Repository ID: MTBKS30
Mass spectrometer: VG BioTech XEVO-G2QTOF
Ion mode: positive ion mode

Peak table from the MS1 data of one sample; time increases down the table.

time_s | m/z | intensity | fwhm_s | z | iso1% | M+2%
275 | 111.522 | 1.1e2 | 4 | - | - | -
276 | 608.278 | 2.2e2 | 4 | - | - | -
277 | 236.149 | 2.0e2 | 1 | - | - | -
277 | 609.290 | 1.8e2 | 3 | - | - | -
277 | 148.059 | 1.5e2 | 5 | - | - | -
277 | 184.979 | 1.5e2 | 4 | - | - | -
277 | 109.101 | 1.1e2 | 3 | - | - | -
277 | 159.068 | 1.6e2 | 3 | - | - | -
277 | 154.991 | 1.2e2 | 4 | - | - | -
278 | 156.963 | 1.5e2 | 3 | - | - | -
279 | 119.085 | 2.5e2 | 3 | - | - | -
279 | 626.171 | 1.3e2 | 3 | - | - | -
279 | 188.960 | 1.3e2 | 4 | - | - | -
279 | 183.100 | 1.1e2 | 5 | - | - | -
280 | 169.977 | 2.6e2 | 3 | - | - | -
280 | 191.142 | 1.5e2 | 5 | - | - | -
280 | 609.158 | 2.2e2 | 1 | - | - | -
281 | 243.082 | 2.8e2 | 2 | - | - | -
281 | 777.230 | 1.3e2 | 4 | - | - | -
281 | 634.205 | 1.8e2 | 3 | - | - | -
281 | 171.147 | 1.3e2 | 2 | - | - | -
281 | 625.144 | 1.4e2 | 2 | - | - | -
282 | 631.198 | 2.4e2 | 1 | - | - | -
282 | 169.980 | 2.1e2 | 3 | - | - | -
282 | 355.097 | 1.4e2 | 3 | - | - | -
282 | 630.181 | 1.9e2 | 1 | - | - | -
283 | 835.291 | 2.8e2 | 1 | - | - | -
283 | 142.125 | 1.5e2 | 1 | - | - | -
283 | 527.187 | 2.5e2 | 3 | - | - | -
283 | 630.221 | 2.2e2 | 1 | - | - | -
283 | 625.161 | 1.8e2 | 1 | - | - | -
283 | 816.274 | 1.6e2 | 2 | - | - | -
283 | 89.504 | 1.3e2 | 1 | - | - | -
283 | 130.968 | 3.0e2 | 3 | - | - | -
283 | 545.198 | 2.1e2 | 2 | - | - | -
283 | 816.253 | 1.7e2 | 2 | - | - | -
283 | 514.290 | 1.2e2 | 1 | - | - | -
283 | 643.175 | 2.9e2 | 3 | - | - | -
283 | 199.988 | 2.0e2 | 1 | - | - | -
283 | 184.984 | 1.9e2 | 2 | - | - | -
283 | 141.958 | 1.9e2 | 2 | - | - | -
283 | 877.981 | 1.4e2 | 2 | - | - | -
284 | 186.960 | 2.2e2 | 3 | - | - | -
284 | 133.100 | 1.4e2 | 7 | - | - | -
284 | 158.005 | 1.3e2 | 1 | - | - | -
284 | 171.994 | 2.2e2 | 1 | - | - | -
284 | 457.210 | 2.0e2 | 4 | - | - | -
284 | 188.957 | 1.8e2 | 2 | - | - | -
284 | 182.983 | 1.7e2 | 4 | - | - | -
284 | 153.128 | 1.6e2 | 4 | - | - | -
284 | 633.234 | 1.3e2 | 2 | - | - | -
284 | 171.147 | 1.1e2 | 4 | - | - | -
284 | 816.270 | 1.3e2 | 1 | - | - | -
285 | 631.195 | 1.6e2 | 3 | - | - | -
285 | 547.205 | 1.6e2 | 2 | - | - | -
285 | 731.815 | 1.2e2 | 1 | - | - | -
285 | 877.369 | 1.1e2 | 8 | - | - | -
285 | 834.309 | 2.7e2 | 3 | - | - | -
285 | 705.241 | 2.3e2 | 2 | - | - | -
285 | 877.568 | 1.6e2 | 2 | - | - | -
285 | 620.257 | 1.5e2 | 3 | - | - | -
285 | 645.193 | 1.4e2 | 2 | - | - | -
285 | 191.144 | 1.2e2 | 3 | - | - | -
285 | 690.222 | 1.1e2 | 2 | - | - | -
285 | 878.172 | 2.3e2 | 2 | - | - | -
285 | 566.215 | 2.9e2 | 1 | 1 | 32 | -
285 | 692.228 | 2.1e2 | 5 | - | - | -
285 | 186.957 | 2.1e2 | 2 | - | - | -
285 | 643.152 | 1.6e2 | 3 | - | - | -
285 | 1007.649 | 1.5e2 | 2 | - | - | -
286 | 1006.892 | 2.8e2 | 2 | - | - | -
286 | 449.117 | 2.4e2 | 9 | - | - | -
286 | 877.779 | 2.4e2 | 3 | - | - | -
286 | 821.282 | 2.0e2 | 5 | - | - | -
286 | 1341.861 | 1.3e2 | 6 | - | - | -
286 | 211.124 | 1.2e2 | 1 | - | - | -
286 | 509.175 | 2.7e2 | 7 | - | - | -
286 | 209.152 | 1.8e2 | 2 | - | - | -
286 | 171.991 | 1.5e2 | 5 | - | - | -
286 | 195.141 | 1.2e2 | 4 | - | - | -
287 | 1006.658 | 2.8e2 | 4 | - | - | -
287 | 1006.406 | 2.5e2 | 3 | - | - | -
287 | 731.983 | 1.9e2 | 5 | - | - | -
287 | 878.380 | 1.4e2 | 5 | - | - | -
287 | 125.093 | 1.3e2 | 12 | - | - | -
287 | 878.588 | 1.2e2 | 4 | - | - | -
287 | 878.369 | 3.5e2 | 5 | - | - | -
287 | 169.977 | 2.6e2 | 8 | - | - | -
287 | 433.119 | 2.5e2 | 4 | - | - | -
287 | 195.136 | 1.6e2 | 6 | - | - | -
287 | 211.131 | 1.4e2 | 6 | - | - | -
289 | 762.247 | 3.3e2 | 5 | - | - | -
289 | 877.766 | 2.2e2 | 6 | - | - | -
289 | 158.006 | 1.3e2 | 3 | - | - | -
290 | 763.261 | 1.8e2 | 5 | - | - | -
290 | 245.114 | 3.2e2 | 3 | - | - | -
290 | 355.098 | 1.3e2 | 8 | - | - | -
290 | 149.932 | 1.2e2 | 5 | - | - | -
290 | 778.244 | 1.1e2 | 5 | - | - | -
291 | 837.286 | 2.1e2 | 2 | - | - | -
291 | 154.990 | 2.0e2 | 3 | - | - | -
291 | 125.098 | 1.4e2 | 6 | - | - | -
291 | 251.137 | 1.1e2 | 4 | - | - | -
291 | 887.283 | 2.0e2 | 3 | - | - | -
291 | 1047.807 | 1.4e2 | 4 | - | - | -
292 | 186.953 | 2.9e2 | 9 | - | - | -
293 | 571.260 | 2.9e2 | 3 | - | - | -
293 | 171.993 | 1.3e2 | 3 | - | - | -
293 | 90.508 | 1.1e2 | 4 | - | - | -
293 | 581.197 | 1.7e2 | 2 | - | - | -
293 | 627.178 | 1.3e2 | 4 | - | - | -
293 | 195.139 | 1.2e2 | 3 | - | - | -
294 | 449.098 | 2.9e2 | 3 | - | - | -
294 | 182.983 | 1.5e2 | 3 | - | - | -
294 | 779.278 | 2.7e2 | 5 | - | - | -
294 | 158.003 | 2.0e2 | 3 | - | - | -
294 | 483.204 | 1.3e2 | 3 | - | - | -
294 | 237.150 | 1.1e2 | 4 | - | - | -
295 | 511.190 | 1.9e2 | 2 | - | - | -
295 | 779.244 | 1.8e2 | 2 | - | - | -
295 | 510.189 | 1.2e2 | 1 | - | - | -
295 | 169.977 | 3.0e2 | 7 | - | - | -
295 | 211.133 | 1.8e2 | 2 | - | - | -
295 | 689.244 | 1.4e2 | 3 | - | - | -
295 | 439.205 | 2.7e2 | 1 | - | - | -
295 | 545.203 | 1.9e2 | 4 | - | - | -
296 | 439.189 | 2.1e2 | 2 | - | - | -
296 | 779.263 | 1.9e2 | 1 | - | - | -
296 | 125.097 | 1.9e2 | 2 | - | - | -
296 | 139.987 | 1.1e2 | 2 | - | - | -
296 | 89.508 | 1.5e2 | 2 | - | - | -
296 | 188.958 | 1.3e2 | 2 | - | - | -
296 | 355.100 | 1.2e2 | 3 | - | - | -
296 | 195.061 | 1.2e2 | 1 | - | - | -
296 | 609.149 | 2.6e2 | 4 | - | - | -
296 | 582.226 | 2.0e2 | 1 | - | - | -
296 | 171.144 | 1.2e2 | 3 | - | - | -
296 | 169.122 | 1.1e2 | 10 | - | - | -
296 | 609.170 | 3.6e2 | 2 | 1 | 40 | -
296 | 527.191 | 2.5e2 | 3 | - | - | -
296 | 818.271 | 2.0e2 | 3 | - | - | -
296 | 457.201 | 1.9e2 | 4 | - | - | -
296 | 209.154 | 1.6e2 | 3 | - | - | -
296 | 171.989 | 1.5e2 | 5 | - | - | -
296 | 581.208 | 2.9e2 | 5 | 1 | 46 | -
296 | 155.106 | 1.6e2 | 5 | - | - | -
296 | 527.202 | 1.5e2 | 4 | - | - | -
296 | 113.963 | 1.3e2 | 2 | - | - | -
296 | 527.184 | 2.3e2 | 5 | - | - | -
296 | 171.996 | 2.0e2 | 5 | - | - | -
298 | 130.965 | 3.1e2 | 3 | - | - | -
298 | 449.107 | 2.9e2 | 3 | - | - | -
298 | 620.249 | 2.6e2 | 3 | - | - | -
298 | 184.984 | 1.9e2 | 5 | - | - | -
298 | 611.174 | 1.3e2 | 2 | - | - | -
298 | 141.957 | 1.3e2 | 4 | - | - | -
299 | 449.100 | 1.6e2 | 3 | - | - | -
299 | 195.139 | 1.7e2 | 4 | - | - | -
299 | 835.286 | 3.6e2 | 3 | - | - | -
299 | 163.039 | 1.9e2 | 1 | - | - | -
299 | 628.169 | 1.5e2 | 1 | 1 | 62 | -
299 | 649.207 | 1.4e2 | 1 | - | - | -
300 | 223.987 | 1.4e2 | 1 | - | - | -
300 | 109.102 | 1.1e2 | 1 | - | - | -
300 | 171.144 | 2.0e2 | 1 | - | - | -
300 | 142.122 | 2.0e2 | 1 | - | - | -
300 | 213.153 | 1.1e2 | 1 | - | - | -
300 | 184.985 | 1.7e2 | 2 | - | - | -
300 | 199.987 | 1.5e2 | 2 | - | - | -
300 | 148.060 | 1.4e2 | 3 | - | - | -
300 | 202.953 | 1.1e2 | 1 | - | - | -
300 | 777.254 | 1.6e2 | 1 | - | - | -
300 | 102.033 | 1.5e2 | 1 | - | - | -
300 | 648.215 | 1.5e2 | 2 | - | - | -
300 | 154.991 | 1.2e2 | 4 | - | - | -
300 | 130.967 | 3.1e2 | 9 | - | - | -
300 | 805.299 | 1.6e2 | 1 | 1 | 69 | -
300 | 111.522 | 1.3e2 | 2 | - | - | -
300 | 153.128 | 2.0e2 | 2 | - | - | -
300 | 111.982 | 1.1e2 | 4 | - | - | -
301 | 90.507 | 1.8e2 | 3 | - | - | -
301 | 155.106 | 1.7e2 | 6 | - | - | -
301 | 835.255 | 1.5e2 | 2 | - | - | -
301 | 644.203 | 1.1e2 | 1 | - | - | -
301 | 139.986 | 1.1e2 | 2 | - | - | -
301 | 449.117 | 2.3e2 | 2 | - | - | -
301 | 565.205 | 1.5e2 | 3 | - | - | -
301 | 128.950 | 2.7e2 | 3 | - | - | -
301 | 130.051 | 1.4e2 | 3 | - | - | -
301 | 102.033 | 1.3e2 | 3 | - | - | -
301 | 110.520 | 1.0e2 | 2 | - | - | -
301 | 171.150 | 1.9e2 | 2 | - | - | -
301 | 533.185 | 1.5e2 | 4 | - | - | -
301 | 777.242 | 1.3e2 | 1 | - | - | -
301 | 158.005 | 1.6e2 | 3 | - | - | -
301 | 565.193 | 1.4e2 | 2 | - | - | -
301 | 169.123 | 1.2e2 | 8 | - | - | -
302 | 186.961 | 2.5e2 | 2 | - | - | -
302 | 393.233 | 1.1e2 | 4 | - | - | -
302 | 628.159 | 1.6e2 | 2 | - | - | -
302 | 765.114 | 1.4e2 | 12 | - | - | -
302 | 209.154 | 1.2e2 | 4 | - | - | -
303 | 763.133 | 3.2e2 | 7 | - | - | -
303 | 761.134 | 3.4e2 | 6 | - | - | -
303 | 565.217 | 1.8e2 | 4 | - | - | -
303 | 153.132 | 1.3e2 | 8 | - | - | -
304 | 765.131 | 1.6e2 | 8 | - | - | -
305 | 666.195 | 3.5e2 | 9 | - | - | -
305 | 1152.347 | 2.8e2 | 6 | - | - | -
305 | 511.176 | 2.3e2 | 6 | - | - | -
305 | 610.169 | 2.0e2 | 10 | - | - | -
305 | 529.181 | 1.8e2 | 8 | - | - | -
305 | 764.141 | 1.2e2 | 9 | - | - | -
305 | 568.213 | 1.1e2 | 7 | - | - | -
306 | 355.104 | 1.7e2 | 8 | - | - | -
306 | 183.137 | 1.1e2 | 7 | - | - | -
308 | 1134.333 | 1.5e2 | 7 | - | - | -
309 | 663.126 | 3.7e2 | 11 | - | - | -
310 | 598.219 | 2.1e2 | 4 | 1 | 43 | -
311 | 642.170 | 2.8e2 | 8 | - | - | -
311 | 1017.388 | 2.8e2 | 6 | - | - | -
311 | 537.200 | 1.7e2 | 7 | - | - | -
311 | 169.978 | 1.2e2 | 8 | - | - | -
312 | 155.108 | 2.1e2 | 14 | - | - | -
312 | 613.185 | 1.7e2 | 8 | - | - | -
312 | 130.968 | 1.7e2 | 7 | - | - | -
312 | 509.124 | 1.1e2 | 8 | - | - | -
313 | 112.018 | 2.8e2 | 8 | - | - | -
313 | 625.156 | 1.9e2 | 8 | - | - | -
315 | 495.201 | 2.3e2 | 5 | - | - | -
315 | 595.188 | 1.9e2 | 4 | - | - | -
315 | 169.975 | 1.7e2 | 8 | - | - | -
315 | 512.176 | 1.1e2 | 10 | - | - | -
317 | 153.125 | 1.6e2 | 10 | - | - | -
317 | 632.184 | 1.4e2 | 8 | - | - | -
317 | 147.929 | 1.3e2 | 7 | - | - | -
318 | 1119.332 | 3.2e2 | 7 | - | - | -
318 | 594.171 | 3.0e2 | 7 | - | - | -
318 | 594.138 | 2.5e2 | 8 | - | - | -
318 | 581.216 | 1.4e2 | 6 | - | - | -
319 | 612.158 | 2.0e2 | 8 | - | - | -
320 | 747.139 | 3.5e2 | 7 | - | - | -
320 | 1121.341 | 1.1e2 | 4 | - | - | -
320 | 141.127 | 1.1e2 | 11 | - | - | -
320 | 483.240 | 1.1e2 | 6 | - | - | -
321 | 749.136 | 2.1e2 | 6 | - | - | -
321 | 125.061 | 1.2e2 | 6 | - | - | -
323 | 650.194 | 3.1e2 | 4 | - | - | -
323 | 583.221 | 3.1e2 | 7 | - | - | -
323 | 644.217 | 1.1e2 | 5 | - | - | -
324 | 186.955 | 1.4e2 | 4 | - | - | -
324 | 568.223 | 2.8e2 | 2 | - | - | -
324 | 442.269 | 2.4e2 | 3 | - | - | -
324 | 195.137 | 1.9e2 | 8 | - | - | -
324 | 102.033 | 1.1e2 | 4 | - | - | -
324 | 463.195 | 1.8e2 | 2 | - | - | -
324 | 188.960 | 1.2e2 | 13 | - | - | -
325 | 169.083 | 2.1e2 | 2 | - | - | -
325 | 567.182 | 1.9e2 | 4 | - | - | -
325 | 125.094 | 1.1e2 | 8 | - | - | -
325 | 549.214 | 1.7e2 | 2 | - | - | -
325 | 621.187 | 1.1e2 | 3 | - | - | -
326 | 169.087 | 2.4e2 | 6 | - | - | -
326 | 449.117 | 1.2e2 | 10 | - | - | -
326 | 503.194 | 1.1e2 | 11 | - | - | -
327 | 110.022 | 2.4e2 | 4 | - | - | -
327 | 155.107 | 1.8e2 | 9 | - | - | -
327 | 557.155 | 1.4e2 | 3 | - | - | -
327 | 309.007 | 1.2e2 | 2 | - | - | -
327 | 619.270 | 1.1e2 | 5 | - | - | -
327 | 317.196 | 3.1e2 | 3 | - | - | -
327 | 547.209 | 2.7e2 | 3 | - | - | -
327 | 628.272 | 2.2e2 | 3 | - | - | -
327 | 467.276 | 2.0e2 | 4 | - | - | -
327 | 481.221 | 2.0e2 | 4 | - | - | -
327 | 269.172 | 1.4e2 | 4 | - | - | -
327 | 97.029 | 1.2e2 | 5 | - | - | -
327 | 299.186 | 1.1e2 | 7 | - | - | -
327 | 95.085 | 1.1e2 | 6 | - | - | -
328 | 503.217 | 3.0e2 | 10 | - | - | -
328 | 555.140 | 2.5e2 | 3 | - | - | -
328 | 593.188 | 1.6e2 | 6 | - | - | -
328 | 127.039 | 1.4e2 | 7 | - | - | -
329 | 1169.390 | 3.1e2 | 8 | - | - | -
329 | 527.135 | 2.3e2 | 8 | - | - | -
329 | 499.226 | 2.2e2 | 8 | - | - | -
329 | 611.177 | 2.2e2 | 6 | - | - | -
329 | 513.218 | 2.0e2 | 8 | - | - | -
329 | 761.130 | 2.0e2 | 10 | - | - | -
329 | 153.125 | 1.6e2 | 7 | - | - | -
329 | 1290.320 | 1.4e2 | 7 | - | - | -
329 | 549.208 | 1.2e2 | 9 | - | - | -
332 | 763.106 | 3.0e2 | 9 | - | - | -
332 | 1251.281 | 2.8e2 | 8 | - | - | -
332 | 1071.379 | 1.1e2 | 8 | - | - | -
332 | 531.215 | 1.1e2 | 10 | - | - | -
333 | 1154.347 | 2.5e2 | 7 | - | - | -
333 | 668.176 | 2.0e2 | 7 | - | - | -
333 | 530.208 | 1.9e2 | 9 | - | - | -
333 | 209.156 | 1.6e2 | 9 | - | - | -
333 | 188.956 | 1.2e2 | 11 | - | - | -
334 | 667.181 | 3.0e2 | 8 | - | - | -
334 | 628.163 | 2.4e2 | 9 | - | - | -
334 | 761.150 | 1.9e2 | 5 | - | - | -
334 | 737.139 | 1.2e2 | 9 | - | - | -
335 | 525.271 | 1.7e2 | 5 | - | - | -
335 | 642.189 | 1.1e2 | 5 | - | - | -
336 | 583.233 | 2.1e2 | 4 | - | - | -
336 | 766.122 | 1.1e2 | 10 | - | - | -
337 | 169.976 | 2.0e2 | 8 | - | - | -
337 | 583.205 | 2.0e2 | 5 | - | - | -
337 | 169.090 | 2.1e2 | 4 | - | - | -
337 | 125.095 | 1.4e2 | 3 | - | - | -
337 | 674.215 | 2.4e2 | 4 | - | - | -
337 | 147.932 | 1.1e2 | 4 | - | - | -
339 | 102.034 | 2.0e2 | 3 | - | - | -
339 | 89.507 | 1.4e2 | 3 | - | - | -
339 | 648.182 | 1.0e2 | 5 | - | - | -
339 | 130.966 | 3.1e2 | 4 | - | - | -
339 | 589.278 | 2.1e2 | 3 | 1 | 27 | -
339 | 1289.159 | 2.0e2 | 2 | 3 | 207 | -
339 | 139.110 | 1.9e2 | 9 | - | - | -
339 | 186.956 | 1.6e2 | 6 | - | - | -
339 | 90.502 | 1.2e2 | 4 | - | - | -
340 | 967.624 | 2.9e2 | 2 | 2 | 83 | -
340 | 153.131 | 1.5e2 | 5 | - | - | -
340 | 967.371 | 3.3e2 | 2 | 2 | 86 | -
340 | 128.950 | 2.3e2 | 8 | - | - | -
340 | 1290.211 | 1.4e2 | 3 | - | - | -
340 | 183.135 | 1.2e2 | 1 | - | - | -
340 | 1289.506 | 3.4e2 | 3 | 3 | 166 | -
340 | 449.105 | 2.0e2 | 3 | - | - | -
340 | 182.984 | 1.1e2 | 4 | - | - | -
341 | 1290.821 | 1.9e2 | 3 | - | - | -
341 | 566.152 | 1.9e2 | 4 | - | - | -
341 | 607.139 | 1.9e2 | 3 | - | - | -
341 | 184.984 | 1.7e2 | 9 | - | - | -
341 | 609.178 | 1.6e2 | 3 | - | - | -
341 | 641.194 | 1.1e2 | 3 | - | - | -
341 | 979.627 | 1.1e2 | 3 | - | - | -
342 | 463.177 | 2.8e2 | 3 | - | - | -
342 | 333.084 | 2.6e2 | 2 | - | - | -
342 | 1290.489 | 3.4e2 | 3 | - | - | -
342 | 637.317 | 2.2e2 | 3 | - | - | -
342 | 186.951 | 1.6e2 | 4 | - | - | -
342 | 186.960 | 1.4e2 | 4 | - | - | -
342 | 154.990 | 1.3e2 | 6 | - | - | -
343 | 595.173 | 2.7e2 | 3 | - | - | -
343 | 657.196 | 1.9e2 | 6 | - | - | -
343 | 625.166 | 1.6e2 | 6 | - | - | -
343 | 169.087 | 2.0e2 | 5 | - | - | -
343 | 334.081 | 1.7e2 | 1 | - | - | -
343 | 639.172 | 3.5e2 | 7 | - | - | -
343 | 546.236 | 3.4e2 | 3 | - | - | -
343 | 545.233 | 1.2e2 | 4 | - | - | -
344 | 312.575 | 2.7e2 | 5 | - | - | -
344 | 546.216 | 1.9e2 | 5 | - | - | -
344 | 637.334 | 1.3e2 | 4 | - | - | -
344 | 603.309 | 1.1e2 | 3 | - | - | -
344 | 199.987 | 1.1e2 | 3 | - | - | -
344 | 602.298 | 2.0e2 | 2 | - | - | -
344 | 325.088 | 2.0e2 | 4 | - | - | -
344 | 449.120 | 1.4e2 | 4 | - | - | -
344 | 113.016 | 1.2e2 | 5 | - | - | -
345 | 606.244 | 3.3e2 | 5 | - | - | -
345 | 169.977 | 1.9e2 | 6 | - | - | -
345 | 171.989 | 1.1e2 | 3 | - | - | -
346 | 639.190 | 1.7e2 | 4 | - | - | -
346 | 155.107 | 1.2e2 | 5 | - | - | -
346 | 130.964 | 1.6e2 | 5 | - | - | -
346 | 680.210 | 1.4e2 | 3 | - | - | -
348 | 128.949 | 2.6e2 | 5 | - | - | -
348 | 431.227 | 2.0e2 | 7 | - | - | -
348 | 582.227 | 2.0e2 | 5 | - | - | -
348 | 149.930 | 1.2e2 | 10 | - | - | -
349 | 565.212 | 1.4e2 | 12 | - | - | -
349 | 225.149 | 1.0e2 | 13 | - | - | -
349 | 532.223 | 2.3e2 | 8 | - | - | -
349 | 533.214 | 1.2e2 | 9 | - | - | -
350 | 641.185 | 2.7e2 | 5 | - | - | -
350 | 721.106 | 1.5e2 | 10 | - | - | -
351 | 748.149 | 2.5e2 | 9 | - | - | -
351 | 493.191 | 2.5e2 | 7 | - | - | -
351 | 504.206 | 2.5e2 | 5 | - | - | -
351 | 183.136 | 2.4e2 | 6 | - | - | -
351 | 749.115 | 1.7e2 | 10 | - | - | -
351 | 171.138 | 1.6e2 | 10 | - | - | -
351 | 623.202 | 1.3e2 | 4 | - | - | -
352 | 510.175 | 1.6e2 | 9 | - | - | -
352 | 209.151 | 1.6e2 | 7 | - | - | -
352 | 486.202 | 1.4e2 | 7 | - | - | -
353 | 501.206 | 3.5e2 | 8 | - | - | -
353 | 570.235 | 1.5e2 | 9 | - | - | -
353 | 211.130 | 1.1e2 | 9 | - | - | -
356 | 169.088 | 2.5e2 | 9 | - | - | -
356 | 169.121 | 1.7e2 | 12 | - | - | -
357 | 661.403 | 2.6e2 | 6 | - | - | -
357 | 749.146 | 1.6e2 | 6 | - | - | -
358 | 891.438 | 1.6e2 | 3 | - | - | -
358 | 186.956 | 1.3e2 | 12 | - | - | -
